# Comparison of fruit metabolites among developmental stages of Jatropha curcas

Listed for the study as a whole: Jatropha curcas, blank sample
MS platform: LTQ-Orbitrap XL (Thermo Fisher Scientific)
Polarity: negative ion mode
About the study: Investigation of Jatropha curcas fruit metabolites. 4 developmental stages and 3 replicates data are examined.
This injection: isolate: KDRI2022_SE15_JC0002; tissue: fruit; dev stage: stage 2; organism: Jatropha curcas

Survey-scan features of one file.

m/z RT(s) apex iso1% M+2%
413.022 410 2.1e5 - -
761.281 410 2.1e5 34 -
329.072 410 2.0e5 - -
227.032 410 1.5e5 - -
485.149 410 1.4e5 - -
310.056 410 1.2e5 - -
398.120 410 1.1e5 - -
362.109 410 9.9e4 - -
589.161 411 4.6e5 22 -
261.072 411 3.5e5 - -
202.072 411 3.4e5 - -
1075.318 411 3.3e5 47 -
879.113 411 2.3e5 - -
1084.182 411 1.8e5 34 -
615.224 411 1.7e5 - -
360.093 411 1.6e5 - -
275.017 411 1.6e5 - -
406.098 411 1.4e5 - -
544.187 411 1.3e5 - -
1065.334 411 1.1e5 - -
404.112 411 1.1e5 - -
545.171 411 1.1e5 - -
259.022 413 8.3e5 - -
111.009 413 8.2e5 - -
145.014 413 5.2e5 - -
675.161 413 4.3e5 22 -
503.161 413 3.0e5 - -
275.088 413 2.5e5 - -
427.072 413 2.1e5 - -
377.085 413 2.0e5 - -
185.009 413 1.8e5 - -
426.124 413 1.8e5 - -
427.025 413 1.6e5 - -
620.019 413 1.4e5 - -
427.001 413 1.3e5 - -
561.077 413 1.3e5 - -
578.138 413 1.0e5 - -
443.014 415 1.0e6 17 58
515.208 415 9.2e5 21 -
471.134 415 2.9e5 20 -
